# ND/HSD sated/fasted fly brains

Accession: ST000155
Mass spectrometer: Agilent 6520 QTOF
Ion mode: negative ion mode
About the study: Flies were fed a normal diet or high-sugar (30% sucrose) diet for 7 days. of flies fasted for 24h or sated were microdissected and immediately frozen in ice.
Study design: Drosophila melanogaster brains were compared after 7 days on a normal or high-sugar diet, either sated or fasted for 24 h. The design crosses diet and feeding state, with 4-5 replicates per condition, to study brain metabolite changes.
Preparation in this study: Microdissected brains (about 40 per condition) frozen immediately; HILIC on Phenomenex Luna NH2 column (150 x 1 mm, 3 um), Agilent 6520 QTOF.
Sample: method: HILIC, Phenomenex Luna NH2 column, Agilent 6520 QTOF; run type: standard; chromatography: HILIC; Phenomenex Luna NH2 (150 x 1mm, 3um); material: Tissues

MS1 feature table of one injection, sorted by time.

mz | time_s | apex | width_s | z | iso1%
348.860 | 1520 | 6.2e2 | 21 | - | -
208.070 | 1520 | 6.1e2 | 26 | - | -
519.846 | 1520 | 5.0e2 | 12 | - | -
138.936 | 1521 | 9.1e2 | 29 | - | -
259.921 | 1521 | 6.1e2 | 6 | - | -
260.923 | 1521 | 5.5e2 | 7 | - | -
59.016 | 1521 | 5.2e2 | 7 | - | -
432.830 | 1522 | 1.2e3 | 39 | - | -
272.881 | 1522 | 6.4e2 | 7 | - | -
330.994 | 1524 | 5.5e2 | 12 | - | -
551.784 | 1526 | 6.4e2 | 13 | - | -
255.234 | 1527 | 9.9e2 | 19 | - | -
458.832 | 1527 | 6.8e2 | 4 | - | -
983.984 | 1527 | 5.5e2 | 13 | - | -
881.026 | 1527 | 4.7e2 | 38 | - | -
194.905 | 1530 | 1.0e3 | 11 | - | -
285.050 | 1532 | 7.1e2 | 6 | - | -
259.920 | 1533 | 5.9e2 | 23 | - | -
254.911 | 1533 | 4.7e2 | 12 | - | -
312.982 | 1534 | 7.4e2 | 17 | - | -
275.881 | 1534 | 6.5e2 | 11 | - | -
197.042 | 1534 | 6.0e2 | 13 | - | -
458.828 | 1535 | 7.3e2 | 7 | - | -
551.776 | 1535 | 6.7e2 | 8 | - | -
1031.979 | 1535 | 4.8e2 | 30 | - | -
257.926 | 1536 | 1.1e3 | 18 | - | -
415.874 | 1536 | 9.4e2 | 44 | - | -
270.936 | 1536 | 7.9e2 | 14 | - | -
554.819 | 1536 | 5.3e2 | 23 | - | -
577.818 | 1536 | 4.7e2 | 14 | - | -
373.866 | 1536 | 4.5e2 | 5 | - | -
551.801 | 1537 | 7.9e2 | 8 | - | -
482.961 | 1537 | 7.0e2 | 17 | - | -
440.873 | 1537 | 5.4e2 | 24 | - | -
173.078 | 1538 | 9.1e2 | 21 | - | -
208.071 | 1538 | 8.1e2 | 18 | - | -
408.879 | 1538 | 7.5e2 | 14 | - | -
287.915 | 1538 | 7.0e2 | 14 | - | -
252.925 | 1538 | 6.2e2 | 8 | - | -
212.913 | 1538 | 5.4e2 | 11 | - | -
285.101 | 1538 | 5.1e2 | 4 | - | -
983.993 | 1539 | 7.0e2 | 13 | - | -
595.781 | 1539 | 6.0e2 | 15 | - | -
492.798 | 1543 | 8.3e2 | 29 | - | -
458.831 | 1543 | 6.2e2 | 14 | - | -
330.847 | 1543 | 6.1e2 | 7 | - | -
212.916 | 1547 | 6.5e2 | 10 | - | -
516.803 | 1547 | 4.6e2 | 12 | - | -
1015.983 | 1548 | 6.5e2 | 73 | - | -
252.923 | 1548 | 5.8e2 | 7 | - | -
177.044 | 1548 | 4.9e2 | 13 | - | -
194.939 | 1549 | 1.1e3 | 7 | - | -
255.235 | 1549 | 1.0e3 | 27 | - | -
416.868 | 1550 | 5.5e2 | 18 | - | -
408.876 | 1551 | 6.4e2 | 11 | - | -
390.870 | 1551 | 6.3e2 | 7 | - | -
276.881 | 1551 | 4.6e2 | 7 | - | -
272.881 | 1555 | 8.1e2 | 21 | - | -
656.793 | 1555 | 6.8e2 | 15 | - | -
491.802 | 1556 | 1.1e3 | 54 | - | -
276.879 | 1556 | 5.6e2 | 8 | - | -
296.886 | 1557 | 4.6e2 | 18 | - | -
372.964 | 1558 | 4.6e2 | 11 | - | -
330.899 | 1559 | 9.1e2 | 12 | - | -
287.915 | 1559 | 9.0e2 | 7 | - | -
259.924 | 1559 | 5.7e2 | 26 | - | -
672.755 | 1559 | 5.5e2 | 16 | - | -
477.841 | 1559 | 5.1e2 | 30 | - | -
165.137 | 1559 | 4.7e2 | 24 | - | -
254.958 | 1559 | 4.5e2 | 8 | - | -
138.937 | 1560 | 9.9e2 | 6 | - | -
533.813 | 1560 | 9.5e2 | 49 | - | -
285.100 | 1560 | 8.5e2 | 20 | - | -
596.775 | 1560 | 6.5e2 | 11 | - | -
233.059 | 1560 | 6.2e2 | 9 | - | -
260.919 | 1560 | 6.1e2 | 35 | - | -
672.749 | 1560 | 5.9e2 | 43 | - | -
983.993 | 1560 | 5.5e2 | 20 | - | -
708.773 | 1560 | 5.0e2 | 32 | - | -
520.842 | 1560 | 5.0e2 | 12 | - | -
285.048 | 1561 | 1.1e3 | 20 | - | -
257.926 | 1561 | 8.6e2 | 17 | - | -
212.913 | 1561 | 8.5e2 | 37 | - | -
197.041 | 1561 | 7.3e2 | 30 | - | -
193.055 | 1561 | 5.7e2 | 5 | - | -
365.889 | 1561 | 4.6e2 | 40 | - | -
312.985 | 1562 | 8.9e2 | 24 | - | -
197.036 | 1562 | 7.2e2 | 7 | - | -
551.788 | 1562 | 6.2e2 | 6 | - | -
348.858 | 1562 | 5.2e2 | 30 | - | -
339.895 | 1562 | 4.7e2 | 6 | - | -
114.925 | 1563 | 8.7e2 | 14 | - | -
253.018 | 1563 | 7.7e2 | 8 | - | -
595.777 | 1563 | 6.6e2 | 46 | - | -
295.887 | 1563 | 6.1e2 | 8 | - | -
613.785 | 1563 | 6.1e2 | 49 | - | -
690.757 | 1563 | 4.9e2 | 36 | - | -
275.019 | 1564 | 1.1e3 | 53 | - | -
331.000 | 1564 | 4.7e2 | 11 | - | -
431.834 | 1565 | 1.1e3 | 68 | - | -
